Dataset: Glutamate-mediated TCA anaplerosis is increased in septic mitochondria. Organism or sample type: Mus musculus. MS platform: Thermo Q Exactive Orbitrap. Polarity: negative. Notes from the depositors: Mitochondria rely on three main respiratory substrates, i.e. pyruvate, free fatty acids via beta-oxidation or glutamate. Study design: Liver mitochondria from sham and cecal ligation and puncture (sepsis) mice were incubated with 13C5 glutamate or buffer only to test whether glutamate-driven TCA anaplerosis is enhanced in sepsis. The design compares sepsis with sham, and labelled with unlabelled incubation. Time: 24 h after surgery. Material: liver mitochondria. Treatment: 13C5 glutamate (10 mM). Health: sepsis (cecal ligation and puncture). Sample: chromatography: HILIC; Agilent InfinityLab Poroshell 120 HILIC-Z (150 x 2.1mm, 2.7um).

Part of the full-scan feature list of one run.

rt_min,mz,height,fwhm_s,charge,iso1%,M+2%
22.93,300.255,8.3e6,12,1,17,-
23.01,87.045,6.8e6,8,-,-,-
23.02,212.980,1.3e7,2,-,-,-
23.05,168.990,5.8e7,2,-,-,-
23.08,212.980,3.7e7,6,1,4,-
23.08,628.176,6.1e6,5,1,20,2
23.08,212.076,7.5e6,6,-,-,-
23.11,168.990,6.2e7,2,-,-,-
23.11,87.045,7.0e6,6,-,-,-
23.12,159.103,2.9e7,5,-,-,-
23.18,212.076,7.8e6,25,-,-,-
23.19,159.103,3.0e7,16,-,-,-
23.22,87.045,5.7e6,2,-,-,-
23.24,209.167,1.0e7,12,1,14,1
23.24,270.245,6.0e6,13,1,17,1
23.28,141.017,1.5e7,2,-,-,-
23.36,141.017,1.7e7,5,-,-,-
23.40,141.017,1.7e7,10,-,-,-
23.43,168.990,7.7e6,4,-,-,-
23.50,168.990,5.6e6,4,-,-,-
23.52,159.103,2.4e7,7,-,-,-
23.53,399.324,1.2e7,15,1,25,3
23.53,339.303,9.6e6,15,1,22,2
23.55,196.135,1.0e7,5,-,-,-
23.59,196.135,1.3e7,7,1,12,1
23.65,141.017,1.7e7,11,-,-,-
23.68,212.130,6.7e6,8,1,11,1
23.80,141.017,1.8e7,8,-,-,-
23.88,226.146,1.1e8,8,1,13,1
23.89,128.108,1.6e7,5,1,8,-
23.89,308.149,6.8e6,8,1,15,1
23.92,139.077,1.1e7,3,-,-,-
23.96,141.017,1.5e7,3,-,-,-
23.98,139.077,3.1e7,3,-,-,-
24.02,139.077,4.1e7,2,1,9,-
24.02,211.135,3.6e7,13,1,13,1
24.05,141.017,1.9e7,7,-,-,-
24.06,139.077,3.5e7,6,-,-,-
24.07,282.208,7.8e6,9,1,18,1
24.12,139.077,3.8e7,8,-,-,-
24.18,141.017,1.8e7,2,-,-,-
24.29,156.103,6.9e6,4,-,-,-
24.33,156.103,8.4e6,6,1,8,1
24.44,141.017,2.1e7,13,-,-,-
24.50,159.103,1.5e7,14,-,-,-
24.50,87.045,5.7e6,32,-,-,-
24.64,242.141,1.3e7,8,1,12,1
24.65,284.261,5.1e7,9,1,18,1
24.79,141.017,1.8e7,4,-,-,-
24.83,141.017,1.9e7,4,-,-,-
24.83,159.103,1.3e7,16,-,-,-
24.86,210.151,1.4e7,4,-,-,-
24.90,73.030,1.6e7,2,-,-,-
24.93,475.281,2.0e7,6,1,26,4
24.93,453.299,9.4e6,5,1,25,4
24.94,226.146,1.2e8,8,1,13,1
24.94,73.030,2.1e7,3,1,3,1
24.94,308.149,2.1e7,10,-,-,-
24.94,170.119,1.6e7,9,1,10,-
24.97,210.151,2.6e8,3,-,-,-
25.00,210.151,3.4e8,5,1,13,1
25.11,141.017,2.0e7,14,-,-,-
25.11,159.103,1.2e7,16,-,-,-
25.11,87.045,5.7e6,4,-,-,-
25.19,141.017,2.0e7,3,-,-,-
25.26,156.103,7.6e6,3,-,-,-
25.30,156.103,1.1e7,7,1,9,1
25.35,141.017,2.1e7,13,-,-,-
25.35,159.103,1.2e7,13,-,-,-
25.35,87.045,5.7e6,5,-,-,-
25.36,242.177,6.6e6,8,1,15,-
25.41,156.103,7.8e6,11,-,-,-
25.45,87.045,5.4e6,8,-,-,-
25.54,211.135,6.4e6,11,1,13,1
25.58,141.017,1.9e7,4,-,-,-
25.62,228.161,5.8e6,8,1,13,-
25.76,295.204,6.2e6,8,1,17,1
25.77,141.017,2.0e7,13,-,-,-
25.77,159.103,1.0e7,58,-,-,-
25.83,208.102,5.8e6,6,1,8,4
25.86,298.203,5.9e6,7,1,15,1
25.89,141.017,1.8e7,4,-,-,-
25.98,141.017,2.1e7,7,-,-,-
26.03,87.045,7.2e6,15,-,-,-
26.03,240.161,6.8e6,7,1,14,1
26.22,87.045,5.4e6,5,-,-,-
26.38,141.017,2.0e7,2,-,-,-
26.39,210.151,9.8e6,12,-,-,-
26.49,141.017,1.9e7,3,-,-,-
26.53,159.103,9.3e6,12,-,-,-
26.53,87.045,5.4e6,7,-,-,-
26.65,145.087,6.2e6,2,1,7,-
26.65,210.151,8.3e6,11,-,-,-
26.65,87.045,5.5e6,5,-,-,-
26.66,298.203,1.7e7,6,1,17,1
26.66,224.166,1.7e7,9,1,14,-
26.70,385.272,1.3e7,7,1,23,2
26.72,141.017,2.1e7,11,-,-,-
26.84,282.208,1.6e7,8,1,17,1
26.88,159.103,8.9e6,15,-,-,-
26.88,210.151,6.9e6,6,-,-,-
26.92,293.177,3.5e7,6,1,18,1
26.92,236.106,9.0e6,6,1,14,1
26.92,221.155,6.0e6,6,1,15,1
26.96,212.076,1.1e7,209,-,-,-
26.99,159.103,7.7e6,5,-,-,-
26.99,210.151,7.0e6,13,-,-,-
27.07,159.103,8.2e6,3,-,-,-
27.11,159.103,8.2e6,5,-,-,-
27.15,344.245,1.4e7,8,1,18,2
27.15,210.151,6.1e6,2,-,-,-
27.21,159.103,7.5e6,6,-,-,-
27.27,210.151,5.9e6,4,-,-,-
27.29,141.017,1.8e7,2,-,-,-
27.34,141.017,2.1e7,4,-,-,-
27.34,159.103,8.5e6,12,-,-,-
27.34,210.151,5.5e6,5,-,-,-
27.36,141.017,1.7e7,3,-,-,-
27.37,210.151,5.5e6,10,-,-,-
27.41,141.017,1.6e7,4,-,-,-
27.47,283.265,2.1e7,36,-,-,-
27.64,87.045,6.0e6,17,-,-,-
27.65,367.262,4.8e7,6,1,22,2
27.65,157.124,6.0e6,2,-,-,-
27.69,212.076,1.2e7,32,-,-,-
27.70,157.124,2.8e7,6,1,10,-
27.75,326.308,1.5e7,7,1,21,2
27.82,141.017,2.0e7,20,-,-,-
27.89,159.103,8.1e6,8,-,-,-
27.95,212.076,1.3e7,9,-,-,-
28.01,212.076,1.2e7,7,-,-,-
28.07,230.177,1.2e7,6,1,14,1
28.08,312.180,9.3e6,6,1,15,1
28.09,159.103,8.4e6,15,-,-,-
28.09,210.151,5.6e6,9,-,-,-
28.10,141.017,1.6e7,2,-,-,-
28.12,395.245,1.4e7,6,1,24,3
28.14,141.017,1.7e7,10,-,-,-
28.14,212.076,1.3e7,12,-,-,-
28.18,159.103,6.6e6,5,-,-,-
28.27,159.103,7.6e6,10,-,-,-
28.28,277.182,8.8e6,6,1,18,1
28.36,284.269,7.0e6,120,-,-,-
28.40,409.345,1.9e7,8,1,26,3
28.40,141.017,1.7e7,5,-,-,-
28.42,282.208,6.0e6,6,1,16,-
28.46,283.265,3.7e7,112,-,-,-
28.46,159.103,6.8e6,4,-,-,-
28.51,141.017,1.6e7,27,-,-,-
28.51,256.237,1.0e7,6,-,-,-
28.51,159.103,7.1e6,151,-,-,-
28.54,212.076,1.4e7,22,-,-,-
28.61,409.345,1.1e7,7,1,26,3
28.77,171.140,1.0e7,7,1,12,-
28.80,212.076,1.4e7,2,-,-,-
28.84,255.234,2.8e8,38,1,18,1
28.90,337.237,1.2e7,24,1,19,-
28.92,212.076,1.5e7,7,-,-,-
28.94,141.017,1.2e7,12,-,-,-
28.98,212.076,1.5e7,10,-,-,-
29.05,221.155,2.0e7,7,1,15,1
29.13,212.076,1.5e7,5,-,-,-
29.23,305.250,1.3e7,29,-,-,-
29.29,233.156,7.6e6,7,1,16,-
29.34,141.017,1.3e7,8,-,-,-
29.35,212.076,1.7e7,11,-,-,-
29.37,265.149,2.7e8,5,1,13,4
29.38,212.076,1.6e7,3,-,-,-
29.38,141.017,1.2e7,6,-,-,-
29.40,141.017,1.2e7,2,-,-,-
29.41,297.154,5.9e6,7,-,-,-
29.45,212.076,1.6e7,2,-,-,-
29.45,141.017,1.2e7,4,-,-,-
29.50,212.076,1.5e7,8,-,-,-
29.51,297.154,6.1e7,3,-,-,-
29.55,297.154,5.9e7,7,1,17,4
29.56,415.330,7.0e6,6,1,21,2
29.61,298.157,8.2e6,5,-,-,-
29.83,212.076,1.6e7,5,-,-,-
29.83,309.175,8.2e6,2,1,15,1
29.86,141.017,1.1e7,2,-,-,-
29.90,212.076,1.8e7,5,-,-,-
30.05,353.201,5.4e6,5,1,17,4
30.06,311.170,1.7e8,9,1,19,4
30.20,281.250,7.1e6,5,-,-,-
30.24,223.171,5.5e6,2,1,16,-
30.25,415.308,2.3e7,12,1,26,3
30.26,281.250,9.0e6,5,-,-,-
30.27,212.076,1.7e7,6,-,-,-
30.28,325.185,1.1e7,4,1,15,-
30.30,595.291,1.4e7,5,1,29,6
30.31,212.076,1.8e7,6,-,-,-
30.32,619.290,6.9e7,6,1,33,7
30.32,325.185,1.8e7,3,-,-,-
30.32,110.976,6.2e6,164,-,-,-
30.32,281.249,6.1e6,6,-,-,-
30.33,250.146,2.9e7,6,1,15,1
30.39,544.270,1.4e7,5,1,28,5
30.40,568.270,1.4e7,5,1,31,5
30.40,141.017,8.3e6,3,-,-,-
30.42,293.180,9.9e6,5,1,15,4
30.44,507.275,4.1e7,5,1,26,4
30.47,199.171,2.2e7,6,1,12,1
30.47,555.275,1.7e7,5,1,31,5
30.48,141.017,7.9e6,6,-,-,-
30.51,325.185,1.4e8,5,1,19,4
30.51,205.160,4.6e7,5,1,15,1
30.54,281.250,9.4e7,4,-,-,-
30.59,281.250,1.8e8,3,-,-,-
30.63,325.185,7.4e7,4,-,-,-
30.66,281.250,2.8e8,4,1,20,2
30.66,212.076,1.9e7,7,-,-,-
30.69,621.306,5.8e6,5,1,31,7
30.71,363.253,6.1e6,18,-,-,-
30.73,295.229,7.4e6,6,1,18,-
30.73,141.017,7.9e6,3,-,-,-
30.82,212.076,1.7e7,5,-,-,-
30.84,141.017,8.4e6,8,-,-,-
30.88,255.234,7.4e6,5,-,-,-
30.91,255.234,7.5e6,3,-,-,-
30.95,141.017,7.5e6,4,-,-,-
30.99,212.076,1.9e7,7,-,-,-
30.99,255.234,7.7e6,38,-,-,-
31.00,339.201,6.0e7,8,1,21,4
31.02,309.281,6.1e6,16,1,21,2
31.03,509.290,2.9e7,6,1,26,4
31.07,271.229,6.4e6,6,1,17,1
31.08,212.076,1.8e7,4,-,-,-
31.09,141.017,8.2e6,7,-,-,-
31.11,212.076,1.8e7,3,-,-,-
31.11,225.187,6.3e6,4,1,16,-
31.15,141.017,7.7e6,3,-,-,-
31.20,212.076,1.9e7,5,-,-,-
31.25,212.076,1.8e7,2,-,-,-
31.32,212.076,1.8e7,6,-,-,-
31.45,212.076,1.9e7,3,-,-,-
31.49,297.245,5.7e6,8,1,20,1
31.54,212.076,1.9e7,4,-,-,-
31.55,141.017,8.5e6,21,-,-,-
31.55,391.290,6.3e6,160,-,-,-
31.56,251.203,8.5e6,2,-,-,-
31.58,212.076,1.8e7,16,-,-,-
31.59,251.203,1.9e7,3,1,18,1
31.61,255.234,6.7e6,7,-,-,-
31.70,427.392,1.4e7,6,1,27,3
31.70,141.017,8.1e6,2,-,-,-
31.79,269.250,5.5e6,7,1,18,2
31.86,254.372,8.4e6,2,-,-,-
31.87,413.376,6.4e6,6,1,25,3
31.88,141.017,8.2e6,15,-,-,-
31.92,254.372,5.2e7,6,1,14,1
31.92,212.076,2.0e7,8,-,-,-
31.92,253.366,1.2e7,5,1,3,1
31.96,599.322,1.1e7,6,1,29,6
32.04,212.076,1.8e7,8,-,-,-
32.07,227.202,5.7e7,7,1,16,1
32.12,414.303,6.2e6,7,1,30,4
32.13,212.076,1.8e7,24,-,-,-
32.13,255.234,6.6e6,30,-,-,-
32.13,307.265,6.0e6,10,1,22,-
32.16,525.283,1.8e7,24,-,-,-
32.18,301.218,2.9e7,3,1,20,2
32.19,524.280,6.1e7,24,-,-,-
32.21,500.280,8.1e7,24,1,27,4
32.23,278.221,8.2e6,2,-,-,-
32.23,299.202,7.7e6,6,1,22,3
32.24,476.280,2.9e7,31,1,25,-
32.27,277.218,5.6e7,8,1,19,2
32.27,626.347,2.4e7,29,1,35,7
32.33,427.392,8.4e6,7,1,26,4
32.35,602.348,1.9e7,29,1,33,6
32.46,578.348,7.8e7,37,1,31,-
32.52,254.221,1.1e7,2,1,8,-
32.56,253.218,1.4e8,7,1,17,1
32.68,255.234,5.5e6,12,-,-,-
32.83,255.234,6.2e6,11,-,-,-
32.84,212.076,2.0e7,33,1,11,-
32.91,655.474,2.2e7,6,1,46,11
32.92,327.234,3.5e8,8,1,24,3
33.02,241.218,1.6e7,8,1,17,1
33.07,255.234,6.3e6,45,-,-,-
33.07,141.017,7.2e6,3,-,-,-
33.13,461.292,1.0e7,7,1,30,5
33.16,607.475,8.5e6,5,1,42,9
33.17,303.234,3.2e8,9,1,22,2
33.20,437.292,6.2e6,6,1,24,4
33.21,657.511,1.8e7,6,1,45,11
33.22,413.292,6.4e7,6,1,25,3
33.25,212.076,2.0e7,17,-,-,-
33.28,279.234,6.2e8,3,-,-,-
33.29,633.511,1.9e7,7,-,-,-
33.32,279.234,7.9e8,6,1,20,2
33.32,559.475,2.3e7,7,1,39,8
33.32,361.237,8.5e6,6,-,-,-
33.32,634.514,7.9e6,8,1,22,4
33.38,212.076,2.1e7,6,-,-,-
33.38,361.237,8.4e6,8,1,22,-
33.43,141.017,9.0e6,21,-,-,-
33.47,695.312,8.0e6,9,1,38,10
33.50,212.076,2.2e7,4,1,11,-
33.50,141.017,9.2e6,5,-,-,-
33.55,212.076,2.0e7,3,-,-,-
33.59,212.076,2.0e7,5,-,-,-
33.59,267.234,6.2e6,3,-,-,-
33.63,267.234,7.6e6,2,-,-,-
33.67,212.076,2.1e7,6,-,-,-
33.71,413.292,9.6e6,9,1,27,3
33.71,255.234,6.0e6,4,-,-,-
33.74,141.017,1.4e7,4,-,-,-
33.77,255.234,5.7e6,15,-,-,-
33.79,212.076,1.9e7,6,-,-,-
33.80,141.017,1.7e7,6,-,-,-
33.85,279.234,6.3e6,8,-,-,-
33.88,212.076,1.8e7,5,-,-,-
33.92,141.017,2.2e7,2,-,-,-
33.96,141.017,2.6e7,6,-,-,-
34.14,141.017,3.7e7,7,-,-,-
34.18,141.017,3.5e7,2,-,-,-
34.33,387.027,2.0e7,25,1,11,-
34.34,305.024,1.7e7,29,1,9,-
34.34,223.021,9.8e6,34,1,6,-
34.35,141.017,5.9e7,4,1,4,-
34.36,469.031,1.4e7,22,1,14,3
34.37,551.034,7.9e6,20,1,16,4
34.38,141.017,5.4e7,5,-,-,-
34.47,141.017,4.4e7,2,-,-,-
34.50,141.017,4.8e7,6,-,-,-
34.54,141.017,4.2e7,3,1,0,-
34.59,141.017,4.1e7,5,-,-,-
34.69,141.017,3.4e7,4,-,-,-
34.74,141.017,3.2e7,4,-,-,-
34.76,141.017,3.2e7,3,-,-,-
34.82,141.017,2.3e7,7,-,-,-
34.87,201.026,2.4e7,11,1,12,14
34.96,141.017,1.7e7,15,-,-,-
34.98,217.004,1.1e7,11,-,-,-
35.05,217.004,1.1e7,17,1,7,1
35.16,141.017,1.4e7,8,-,-,-
35.30,141.017,1.3e7,4,-,-,-
35.34,141.017,1.3e7,3,-,-,-
35.40,141.017,1.1e7,6,-,-,-
35.48,141.017,9.9e6,3,-,-,-
35.67,141.017,9.8e6,12,-,-,-
35.76,141.017,7.0e6,5,-,-,-
35.84,141.017,7.8e6,3,-,-,-
36.05,141.017,7.8e6,8,-,-,-
36.19,141.017,7.4e6,7,-,-,-
36.45,141.017,5.6e6,4,-,-,-
